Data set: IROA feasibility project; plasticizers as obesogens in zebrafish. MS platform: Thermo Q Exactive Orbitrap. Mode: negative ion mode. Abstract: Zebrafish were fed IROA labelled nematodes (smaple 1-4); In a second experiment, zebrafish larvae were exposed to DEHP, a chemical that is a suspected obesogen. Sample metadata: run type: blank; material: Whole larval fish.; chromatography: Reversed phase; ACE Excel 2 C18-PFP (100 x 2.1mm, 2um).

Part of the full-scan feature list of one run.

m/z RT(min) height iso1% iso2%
196.941 2.89 2.2e4 - -
89.010 2.89 1.7e5 - -
89.076 2.89 1.4e5 - -
263.939 2.89 1.7e4 - -
88.901 2.90 1.1e5 - -
198.894 2.90 2.1e4 - -
112.989 2.90 1.8e4 - -
308.914 2.90 2.4e4 - -
302.899 2.90 1.7e4 - -
100.988 2.91 6.0e4 - -
88.899 2.91 1.1e5 - -
246.970 2.92 3.4e4 - -
137.036 2.93 1.4e5 6 -
161.045 2.93 4.6e4 - -
256.903 2.93 2.1e4 - -
310.932 2.94 1.9e4 - -
180.999 2.94 1.8e4 - -
89.076 2.95 1.0e5 - -
88.901 2.95 6.8e4 - -
115.015 2.95 1.8e4 - -
88.965 2.95 1.7e5 - -
344.880 2.96 2.0e4 - -
299.859 2.96 1.6e4 - -
100.988 2.97 6.6e4 - -
256.903 2.97 1.9e4 - -
89.074 2.98 1.3e5 - -
114.989 2.98 1.9e4 - -
88.899 2.98 1.3e5 - -
229.963 2.99 1.9e4 - -
78.958 3.01 1.9e4 - -
116.986 3.02 3.9e4 - -
89.075 3.03 1.3e5 - -
344.880 3.03 1.7e4 - -
211.981 3.04 1.7e4 - -
446.899 3.05 1.9e4 - -
78.958 3.06 2.0e4 - -
100.988 3.06 6.9e4 - -
89.011 3.07 1.4e5 - -
88.901 3.07 7.7e4 - -
238.878 3.08 3.1e4 - -
100.988 3.09 6.6e4 - -
93.008 3.10 3.7e4 - -
313.946 3.13 2.0e4 - -
160.918 3.13 1.6e4 - -
88.899 3.14 1.3e5 - -
89.074 3.14 1.3e5 - -
89.010 3.16 1.8e5 - -
134.036 3.16 1.8e4 - -
440.885 3.17 2.1e4 - -
156.963 3.18 2.4e4 - -
330.923 3.18 2.0e4 - -
136.932 3.18 2.2e4 - -
103.999 3.20 1.6e4 - -
176.936 3.22 9.0e4 - -
256.955 3.22 5.2e4 - -
157.979 3.22 1.9e4 - -
208.917 3.23 2.9e4 - -
340.938 3.23 2.1e4 - -
117.114 3.23 1.7e4 - -
88.902 3.23 8.9e4 - -
116.850 3.24 1.7e4 - -
89.076 3.24 7.9e4 - -
100.988 3.26 8.1e4 - -
111.973 3.26 2.8e4 - -
374.911 3.27 2.4e4 - -
263.939 3.27 1.9e4 - -
88.965 3.28 1.8e5 - -
116.986 3.28 4.3e4 - -
160.842 3.28 2.6e4 - -
112.989 3.28 2.1e4 - -
419.906 3.28 1.7e4 - -
198.894 3.29 2.2e4 - -
219.893 3.29 1.8e4 - -
100.985 3.30 2.9e4 - -
88.980 3.31 8.6e4 - -
89.076 3.31 1.1e5 - -
144.945 3.31 1.9e4 - -
344.880 3.31 1.7e4 - -
88.966 3.32 1.6e5 - -
238.877 3.32 2.1e4 - -
100.988 3.34 6.5e4 - -
134.866 3.35 2.5e4 - -
258.971 3.36 1.9e4 - -
116.986 3.36 3.7e4 - -
302.899 3.36 1.8e4 - -
89.011 3.37 1.3e5 - -
219.893 3.38 1.7e4 - -
88.899 3.39 1.2e5 - -
114.984 3.39 1.8e4 - -
322.062 3.40 2.6e4 - -
204.980 3.40 5.5e4 - -
89.077 3.40 3.0e4 - -
82.971 3.40 2.1e4 - -
180.066 3.41 6.2e4 - -
132.995 3.41 5.3e4 - -
231.978 3.41 2.4e4 - -
148.990 3.41 2.0e4 - -
244.045 3.41 2.4e4 - -
360.035 3.41 1.7e4 - -
254.074 3.42 1.6e5 - -
316.044 3.42 4.9e4 - -
248.087 3.42 3.2e4 - -
88.965 3.42 1.7e5 - -
298.064 3.42 3.3e4 - -
210.972 3.42 2.7e4 - -
89.075 3.42 1.4e5 - -
119.947 3.42 1.9e4 - -
212.967 3.42 1.8e4 - -
72.993 3.43 1.8e5 - -
88.902 3.43 8.3e4 - -
298.916 3.43 3.5e4 - -
172.970 3.43 3.5e4 - -
185.083 3.43 1.6e4 - -
100.988 3.44 8.2e4 - -
144.975 3.44 2.7e4 - -
129.019 3.45 1.4e5 - -
197.941 3.46 1.7e4 - -
238.878 3.46 1.9e4 - -
89.075 3.47 1.6e5 - -
222.947 3.47 2.9e4 - -
100.988 3.49 6.8e4 - -
229.963 3.49 2.1e4 - -
117.114 3.50 1.6e4 - -
310.917 3.50 1.6e4 - -
352.931 3.51 1.8e4 - -
208.947 3.51 2.9e4 - -
121.030 3.52 3.0e4 - -
196.921 3.52 6.5e4 - -
312.895 3.52 3.0e4 - -
256.902 3.52 1.9e4 - -
89.075 3.53 1.5e5 - -
180.999 3.53 1.8e4 - -
440.885 3.53 1.8e4 - -
88.901 3.53 1.0e5 - -
127.015 3.53 1.8e4 - -
88.965 3.55 1.6e5 - -
89.075 3.55 1.4e5 - -
88.901 3.56 1.1e5 - -
100.988 3.56 7.0e4 - -
102.020 3.56 1.8e4 - -
178.884 3.58 1.7e4 - -
89.011 3.59 1.4e5 - -
89.076 3.60 8.2e4 - -
160.918 3.60 1.6e4 - -
100.985 3.61 2.3e4 - -
72.993 3.62 1.8e5 - -
113.024 3.62 2.4e4 - -
198.894 3.62 1.9e4 - -
89.009 3.63 1.8e5 - -
446.901 3.63 1.8e4 - -
145.051 3.63 1.4e5 5 -
127.040 3.63 2.0e4 - -
213.038 3.63 1.9e4 - -
89.075 3.65 1.5e5 - -
226.928 3.65 1.8e4 - -
160.842 3.65 1.9e4 - -
116.035 3.66 1.7e4 - -
100.988 3.67 6.9e4 - -
308.930 3.67 1.8e4 - -
72.992 3.68 1.7e5 - -
310.931 3.69 2.2e4 - -
263.939 3.71 1.8e4 - -
313.947 3.71 2.1e4 - -
88.901 3.72 1.5e5 - -
298.916 3.72 2.1e4 - -
162.839 3.72 1.7e4 - -
286.934 3.73 2.0e4 - -
88.899 3.74 1.4e5 - -
259.876 3.74 3.3e4 - -
89.077 3.74 6.4e4 - -
100.988 3.75 7.0e4 - -
78.959 3.75 1.9e4 - -
198.894 3.75 2.2e4 - -
230.899 3.75 1.7e4 - -
112.989 3.77 2.4e4 - -
89.075 3.77 1.5e5 - -
88.899 3.77 1.5e5 - -
92.007 3.77 7.0e4 - -
144.945 3.77 2.2e4 - -
308.914 3.78 2.0e4 - -
344.880 3.78 1.8e4 - -
88.966 3.79 1.5e5 - -
219.893 3.80 1.8e4 - -
330.923 3.80 2.1e4 - -
302.899 3.80 2.1e4 - -
222.096 3.82 2.4e4 - -
160.842 3.83 2.5e4 - -
230.114 3.83 4.0e4 - -
198.894 3.84 1.9e4 - -
88.901 3.85 7.4e4 - -
136.932 3.85 2.0e4 - -
88.965 3.86 1.7e5 - -
536.897 3.86 1.7e4 - -
334.920 3.87 6.7e4 - -
290.948 3.88 2.7e4 - -
120.002 3.88 1.9e4 - -
94.980 3.88 1.7e4 - -
240.910 3.89 5.4e4 - -
440.884 3.89 1.8e4 - -
72.993 3.90 1.7e5 - -
226.928 3.91 1.6e4 - -
88.899 3.91 1.2e5 - -
231.979 3.91 1.8e4 - -
116.986 3.92 4.2e4 - -
112.989 3.92 2.1e4 - -
246.109 3.93 1.9e4 - -
219.893 3.94 1.8e4 - -
222.936 3.94 2.6e4 - -
144.923 3.94 2.5e4 - -
180.999 3.94 1.6e4 - -
302.899 3.95 2.2e4 - -
256.902 3.95 1.7e4 - -
89.076 3.96 1.6e5 - -
89.010 3.96 1.6e5 - -
88.902 3.96 9.3e4 - -
352.931 3.96 2.0e4 - -
132.868 3.97 2.6e4 - -
88.899 3.98 1.5e5 - -
198.894 3.98 2.7e4 - -
286.934 4.00 2.0e4 - -
88.899 4.01 1.5e5 - -
268.953 4.01 3.1e4 - -
232.902 4.01 7.6e4 - -
117.056 4.01 6.1e4 - -
229.963 4.02 2.0e4 - -
88.901 4.03 8.1e4 - -
100.988 4.04 7.1e4 - -
89.075 4.04 1.8e5 - -
344.880 4.04 2.0e4 - -
103.003 4.05 2.3e4 - -
88.899 4.05 1.5e5 - -
230.975 4.05 1.8e4 - -
238.878 4.07 2.1e4 - -
89.011 4.08 1.2e5 - -
115.999 4.09 1.9e4 - -
199.937 4.09 1.7e4 - -
263.939 4.09 1.8e4 - -
160.918 4.10 1.7e4 - -
88.902 4.11 1.0e5 - -
328.907 4.11 2.6e4 - -
310.931 4.11 2.0e4 - -
302.899 4.11 1.6e4 - -
198.894 4.12 1.9e4 - -
88.899 4.12 1.6e5 - -
144.945 4.12 1.8e4 - -
72.992 4.13 1.7e5 - -
330.923 4.13 1.8e4 - -
219.893 4.13 1.6e4 - -
100.988 4.14 6.9e4 - -
374.912 4.14 2.1e4 - -
340.937 4.14 2.4e4 - -
89.009 4.16 1.7e5 - -
100.988 4.16 6.6e4 - -
160.842 4.17 1.8e4 - -
89.075 4.18 1.5e5 - -
88.899 4.18 1.3e5 - -
211.981 4.18 2.1e4 - -
180.999 4.19 1.6e4 - -
184.970 4.21 2.3e4 - -
100.988 4.21 8.0e4 - -
78.958 4.22 2.1e4 - -
88.966 4.22 1.6e5 - -
88.901 4.24 9.4e4 - -
219.893 4.24 2.0e4 - -
148.944 4.25 2.4e4 - -
103.003 4.27 2.3e4 - -
308.914 4.28 2.0e4 - -
184.970 4.28 2.0e4 - -
89.077 4.30 3.7e4 - -
116.986 4.30 3.9e4 - -
88.965 4.30 1.7e5 - -
89.074 4.31 1.1e5 - -
88.899 4.31 1.1e5 - -
136.932 4.31 1.8e4 - -
446.899 4.32 1.8e4 - -
92.007 4.32 6.7e4 - -
157.979 4.32 2.0e4 - -
180.999 4.33 1.7e4 - -
88.902 4.34 6.5e4 - -
89.009 4.35 1.7e5 - -
100.988 4.35 7.5e4 - -
88.899 4.36 1.7e5 - -
198.894 4.38 2.3e4 - -
144.975 4.39 2.8e4 - -
162.989 4.39 2.1e4 - -
312.942 4.40 1.7e5 - -
100.988 4.40 7.0e4 - -
117.115 4.42 1.6e4 - -
88.901 4.42 8.6e4 - -
224.963 4.43 3.6e4 - -
89.075 4.44 1.3e5 - -
263.939 4.44 1.7e4 - -
184.970 4.44 2.2e4 - -
230.976 4.45 1.7e4 - -
120.002 4.46 1.8e4 - -
238.878 4.46 2.2e4 - -
100.988 4.46 6.9e4 - -
284.918 4.47 4.3e4 - -
536.897 4.47 2.0e4 - -
157.979 4.47 1.9e4 - -
100.988 4.48 7.5e4 - -
219.893 4.49 2.5e4 - -
286.934 4.49 1.7e4 - -
186.965 4.50 9.3e4 - -
180.999 4.51 1.8e4 - -
259.876 4.51 3.1e4 - -
100.988 4.54 6.5e4 - -
88.899 4.54 1.7e5 - -
231.978 4.55 2.1e4 - -
72.992 4.56 1.5e5 - -
197.940 4.56 1.6e4 - -
72.992 4.58 1.6e5 - -
92.928 4.58 2.1e4 - -
116.986 4.59 4.6e4 - -
88.899 4.61 1.4e5 - -
144.945 4.63 1.9e4 - -
89.077 4.64 6.7e4 - -
131.035 4.64 4.4e4 - -
88.901 4.65 8.2e4 - -
308.930 4.66 1.8e4 - -
198.894 4.67 2.1e4 - -
302.898 4.67 2.1e4 - -
103.003 4.68 2.3e4 - -
130.014 4.70 2.0e4 - -
310.931 4.70 1.9e4 - -
92.007 4.71 7.2e4 - -
88.899 4.71 1.8e5 - -
100.985 4.72 2.6e4 - -
88.902 4.72 1.1e5 - -
238.877 4.74 2.6e4 - -
100.988 4.75 7.9e4 - -
216.930 4.76 9.9e4 - -
117.986 4.76 1.2e5 - -
103.999 4.77 1.9e4 - -
144.923 4.78 2.4e4 - -
160.918 4.78 1.7e4 - -
156.962 4.79 2.7e4 - -
172.940 4.79 1.6e5 - -
72.992 4.79 1.6e5 - -
102.949 4.79 1.7e4 - -
88.902 4.80 8.0e4 - -
242.907 4.81 1.7e4 - -
202.941 4.81 6.4e4 - -
226.928 4.81 1.7e4 - -
240.928 4.82 8.8e4 - -
88.899 4.82 1.3e5 - -
120.002 4.83 2.1e4 - -
302.899 4.84 2.2e4 - -
308.915 4.85 2.0e4 - -
72.992 4.86 1.7e5 - -
308.930 4.86 2.0e4 - -
178.977 4.87 2.1e4 - -
238.877 4.87 2.3e4 - -
334.877 4.87 2.0e4 - -
100.988 4.88 7.3e4 - -
134.865 4.88 2.1e4 - -
229.963 4.88 1.7e4 - -
88.899 4.89 1.7e5 - -
149.009 4.89 1.7e4 - -
89.077 4.89 7.6e4 - -
100.988 4.89 6.6e4 - -
374.911 4.89 2.2e4 - -
286.934 4.91 2.1e4 - -
115.015 4.91 2.0e4 - -
72.992 4.91 1.6e5 - -
298.916 4.92 2.0e4 - -
256.902 4.92 1.8e4 - -
219.893 4.92 1.9e4 - -
130.014 4.93 1.9e4 - -
120.002 4.93 1.9e4 - -
263.939 4.94 1.8e4 - -
89.075 4.95 1.4e5 - -
112.989 4.95 2.1e4 - -
344.879 4.95 1.8e4 - -
88.899 4.95 1.2e5 - -
88.965 4.96 1.7e5 - -
89.076 4.96 1.6e5 - -
231.978 4.96 1.8e4 - -
88.901 4.97 1.2e5 - -
184.970 4.98 2.2e4 - -
178.977 4.98 2.3e4 - -
100.988 4.98 7.8e4 - -
78.958 5.01 2.5e4 - -
302.898 5.01 2.0e4 - -
89.076 5.01 9.6e4 - -
88.966 5.02 1.6e5 - -
246.944 5.02 2.4e4 - -
219.949 5.02 1.7e4 - -
132.868 5.03 2.5e4 - -
286.934 5.03 2.1e4 - -
144.945 5.03 1.8e4 - -
88.899 5.04 1.1e5 - -
440.885 5.04 1.6e4 - -
162.989 5.05 2.0e4 - -
112.989 5.05 1.9e4 - -
100.988 5.06 6.9e4 - -
117.115 5.06 1.6e4 - -
88.901 5.06 1.3e5 - -
170.941 5.06 3.6e4 - -
100.988 5.08 6.8e4 - -
